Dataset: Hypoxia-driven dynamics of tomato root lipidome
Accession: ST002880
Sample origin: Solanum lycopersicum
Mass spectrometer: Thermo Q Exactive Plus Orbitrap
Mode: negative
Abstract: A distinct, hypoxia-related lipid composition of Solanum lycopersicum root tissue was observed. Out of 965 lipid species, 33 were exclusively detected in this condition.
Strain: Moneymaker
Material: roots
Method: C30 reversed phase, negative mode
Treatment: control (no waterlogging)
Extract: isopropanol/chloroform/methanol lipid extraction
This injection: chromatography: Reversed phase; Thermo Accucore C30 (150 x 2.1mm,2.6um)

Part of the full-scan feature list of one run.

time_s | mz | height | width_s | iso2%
1500 | 200.8582 | 5.5e4 | 19 | -
1500 | 173.8682 | 5.5e4 | 15 | -
1500 | 230.9313 | 5.3e4 | 15 | -
1502 | 222.8778 | 4.5e5 | 19 | -
1502 | 219.8782 | 2.5e5 | 19 | -
1502 | 112.9448 | 2.5e5 | 19 | -
1502 | 216.8792 | 2.4e5 | 19 | -
1502 | 437.2059 | 2.2e5 | 19 | -
1502 | 221.8784 | 1.6e5 | 19 | -
1502 | 188.8871 | 1.3e5 | 19 | -
1502 | 407.1688 | 1.2e5 | 20 | -
1502 | 145.9301 | 1.2e5 | 22 | -
1502 | 184.8890 | 1.1e5 | 19 | -
1502 | 299.9192 | 9.4e4 | 18 | -
1502 | 186.8873 | 8.9e4 | 16 | -
1502 | 192.8897 | 7.6e4 | 19 | -
1502 | 165.8365 | 7.3e4 | 11 | -
1502 | 118.9352 | 6.7e4 | 20 | -
1502 | 583.1365 | 6.3e4 | 16 | -
1502 | 334.8551 | 6.3e4 | 15 | -
1502 | 196.8783 | 5.3e4 | 18 | -
1503 | 131.0337 | 3.2e5 | 400 | -
1503 | 112.9809 | 2.5e5 | 11 | -
1503 | 103.0386 | 1.8e5 | 53 | -
1503 | 224.8799 | 1.7e5 | 19 | -
1503 | 218.8775 | 1.5e5 | 19 | -
1503 | 206.8502 | 9.9e4 | 18 | -
1503 | 959.7335 | 8.7e4 | 7 | -
1503 | 158.8922 | 7.4e4 | 8 | -
1503 | 170.8323 | 7.4e4 | 15 | -
1503 | 128.9273 | 7.1e4 | 19 | -
1503 | 163.8393 | 6.9e4 | 11 | -
1503 | 333.8561 | 5.4e4 | 11 | -
1505 | 134.8935 | 3.6e5 | 19 | -
1505 | 212.8491 | 1.7e5 | 16 | -
1505 | 210.8484 | 1.2e5 | 15 | -
1505 | 136.8905 | 1.0e5 | 21 | -
1505 | 209.8493 | 9.9e4 | 16 | -
1505 | 214.8511 | 7.6e4 | 18 | -
1505 | 208.8482 | 7.1e4 | 18 | -
1505 | 214.8460 | 6.1e4 | 18 | -
1505 | 211.8501 | 5.3e4 | 14 | -
1505 | 157.9000 | 5.2e4 | 22 | -
1507 | 112.9976 | 9.9e4 | 28 | -
1508 | 696.6515 | 6.2e4 | 8 | -
1510 | 752.6781 | 1.8e5 | 6 | -
1511 | 885.6830 | 4.6e5 | 6 | 18
1513 | 842.6646 | 6.4e4 | 7 | -
1514 | 859.6669 | 1.4e5 | 8 | 24
1516 | 239.0595 | 1.9e5 | 6 | -
1516 | 235.0848 | 1.6e5 | 724 | -
1516 | 165.0399 | 1.3e5 | 7 | -
1516 | 313.0788 | 1.3e5 | 7 | -
1516 | 223.0281 | 1.0e5 | 6 | -
1517 | 112.9459 | 2.2e5 | 8 | -
1517 | 665.5885 | 2.2e5 | 6 | -
1517 | 545.4941 | 2.1e5 | 6 | -
1519 | 251.8854 | 8.6e4 | 23 | -
1520 | 118.9229 | 2.5e5 | 37 | -
1520 | 147.9201 | 2.3e5 | 132 | -
1520 | 740.6780 | 1.3e5 | 8 | -
1520 | 241.8564 | 8.0e4 | 19 | -
1520 | 329.9017 | 7.6e4 | 10 | -
1520 | 194.8826 | 5.2e4 | 24 | -
1522 | 113.0229 | 3.4e5 | 23 | -
1522 | 437.2059 | 2.1e5 | 23 | -
1522 | 114.9327 | 2.0e5 | 257 | -
1522 | 258.9009 | 9.1e4 | 65 | -
1522 | 158.8919 | 7.1e4 | 11 | -
1524 | 101.9323 | 1.8e5 | 116 | -
1524 | 643.1787 | 9.2e4 | 21 | -
1524 | 165.8364 | 7.7e4 | 23 | -
1524 | 112.9723 | 6.2e4 | 33 | -
1525 | 112.9448 | 2.4e5 | 19 | -
1525 | 170.8323 | 1.1e5 | 18 | -
1525 | 163.8393 | 8.6e4 | 23 | -
1525 | 168.8353 | 6.9e4 | 21 | -
1529 | 127.0387 | 1.3e5 | 21 | -
1529 | 197.9626 | 1.1e5 | 23 | -
1530 | 180.9723 | 1.4e5 | 24 | -
1530 | 271.0162 | 1.4e5 | 21 | -
1530 | 627.5725 | 1.3e5 | 10 | -
1530 | 183.8971 | 9.1e4 | 25 | -
1530 | 294.9504 | 7.6e4 | 11 | -
1530 | 284.8672 | 7.3e4 | 24 | -
1530 | 131.9144 | 6.8e4 | 155 | -
1530 | 173.8682 | 6.4e4 | 19 | -
1530 | 280.8984 | 6.0e4 | 13 | -
1532 | 156.9800 | 3.4e5 | 102 | -
1532 | 319.8729 | 9.0e4 | 11 | -
1532 | 287.8663 | 7.5e4 | 24 | -
1532 | 134.9206 | 6.1e4 | 126 | -
1532 | 286.8655 | 5.4e4 | 21 | -
1533 | 551.1990 | 3.0e5 | 21 | -
1533 | 597.1890 | 2.2e5 | 21 | -
1533 | 158.8921 | 6.5e4 | 21 | -
1533 | 222.0304 | 6.3e4 | 126 | -
1535 | 885.6831 | 1.3e5 | 8 | -
1537 | 113.0242 | 1.5e5 | 16 | -
1538 | 128.9583 | 1.4e5 | 124 | -
1538 | 112.9977 | 1.0e5 | 29 | -
1540 | 239.0596 | 4.5e5 | 7 | -
1540 | 313.0788 | 3.0e5 | 7 | -
1540 | 165.0399 | 2.5e5 | 7 | -
1540 | 223.0280 | 1.9e5 | 7 | -
1540 | 754.6936 | 5.7e4 | 6 | -
1545 | 216.8534 | 8.1e4 | 39 | -
1546 | 868.6802 | 1.1e5 | 6 | -
1546 | 722.4718 | 8.1e4 | 11 | -
1546 | 194.8532 | 6.0e4 | 20 | -
1550 | 112.9804 | 2.4e5 | 29 | -
1550 | 112.9875 | 2.3e5 | 10 | -
1550 | 112.9457 | 2.2e5 | 13 | -
1550 | 643.1789 | 8.6e4 | 24 | -
1551 | 319.8728 | 1.1e5 | 18 | -
1551 | 251.8853 | 8.8e4 | 21 | -
1551 | 329.9018 | 6.5e4 | 20 | -
1553 | 197.9626 | 3.4e5 | 8 | -
1553 | 112.9809 | 2.2e5 | 20 | -
1553 | 180.9723 | 2.0e5 | 21 | -
1553 | 170.8324 | 1.9e5 | 13 | -
1553 | 163.8394 | 1.7e5 | 13 | -
1553 | 165.8365 | 1.5e5 | 13 | -
1553 | 280.8985 | 1.3e5 | 8 | -
1553 | 168.8354 | 1.3e5 | 13 | -
1553 | 154.9727 | 1.0e5 | 7 | -
1553 | 241.8564 | 9.8e4 | 16 | -
1553 | 552.2025 | 9.3e4 | 21 | -
1553 | 294.9504 | 9.1e4 | 18 | -
1553 | 195.0245 | 9.1e4 | 7 | -
1553 | 172.8292 | 8.7e4 | 13 | -
1553 | 190.8587 | 8.3e4 | 11 | -
1553 | 899.6990 | 8.0e4 | 10 | -
1553 | 243.8535 | 7.8e4 | 8 | -
1553 | 173.8682 | 7.7e4 | 21 | -
1553 | 129.8780 | 7.6e4 | 11 | -
1553 | 246.8525 | 7.3e4 | 7 | -
1553 | 192.8551 | 5.9e4 | 16 | -
1553 | 167.8333 | 5.6e4 | 10 | -
1553 | 332.8268 | 5.4e4 | 21 | -
1553 | 174.8283 | 5.0e4 | 11 | -
1553 | 264.9345 | 5.0e4 | 10 | -
1555 | 100.9245 | 1.5e5 | 237 | -
1558 | 887.6987 | 2.2e5 | 6 | -
1558 | 182.9878 | 1.4e5 | 944 | -
1559 | 239.0596 | 2.7e5 | 7 | -
1559 | 313.0788 | 2.2e5 | 7 | -
1559 | 165.0399 | 1.6e5 | 7 | -
1559 | 223.0281 | 1.1e5 | 7 | -
1559 | 112.9977 | 1.0e5 | 18 | -
1559 | 187.1162 | 5.2e4 | 105 | -
1563 | 597.1891 | 2.1e5 | 21 | -
1563 | 271.0162 | 1.9e5 | 20 | -
1563 | 112.9721 | 5.8e4 | 37 | -
1564 | 551.1989 | 3.3e5 | 21 | -
1564 | 408.1723 | 6.1e4 | 11 | -
1566 | 118.9255 | 1.1e5 | 246 | -
1568 | 211.8501 | 1.3e5 | 24 | -
1569 | 136.8905 | 1.9e5 | 29 | -
1571 | 193.8542 | 6.4e4 | 15 | -
1572 | 882.6964 | 1.5e5 | 7 | -
1572 | 190.8551 | 5.6e4 | 15 | -
1574 | 112.9462 | 1.9e5 | 8 | -
1574 | 208.8482 | 1.7e5 | 24 | -
1574 | 214.8460 | 1.1e5 | 24 | -
1574 | 196.8539 | 9.5e4 | 18 | -
1574 | 135.8936 | 8.4e4 | 21 | -
1574 | 723.4797 | 6.8e4 | 7 | -
1576 | 768.7090 | 5.9e4 | 7 | -
1577 | 655.6040 | 4.0e5 | 13 | 13
1577 | 913.7145 | 3.3e5 | 6 | -
1577 | 239.0596 | 1.8e5 | 6 | -
1577 | 313.0789 | 1.5e5 | 8 | -
1577 | 165.0400 | 1.4e5 | 6 | -
1577 | 223.0280 | 8.8e4 | 6 | -
1581 | 887.6993 | 9.3e4 | 6 | -
1584 | 112.9462 | 2.1e5 | 8 | -
1584 | 113.0239 | 1.9e5 | 16 | -
1585 | 129.0181 | 2.7e5 | 284 | -
1585 | 573.5256 | 1.2e5 | 5 | -
1585 | 158.8921 | 9.6e4 | 34 | -
1589 | 180.9723 | 4.1e5 | 10 | -
1589 | 154.9727 | 2.8e5 | 6 | -
1589 | 195.0244 | 2.3e5 | 8 | -
1589 | 261.9142 | 2.2e5 | 54 | -
1589 | 280.8985 | 2.2e5 | 8 | -
1589 | 241.8564 | 1.9e5 | 8 | -
1589 | 183.8971 | 1.5e5 | 15 | -
1589 | 294.9504 | 1.4e5 | 10 | -
1589 | 260.9164 | 1.3e5 | 39 | -
1589 | 264.9345 | 1.3e5 | 6 | -
1589 | 319.8729 | 1.2e5 | 8 | -
1589 | 243.8535 | 1.1e5 | 8 | -
1589 | 173.8683 | 1.1e5 | 10 | -
1589 | 246.8524 | 1.1e5 | 6 | -
1589 | 129.8781 | 1.0e5 | 6 | -
1589 | 251.8853 | 1.0e5 | 11 | -
1589 | 320.0602 | 9.9e4 | 8 | -
1589 | 329.9018 | 7.0e4 | 54 | -
1589 | 144.0269 | 6.9e4 | 8 | -
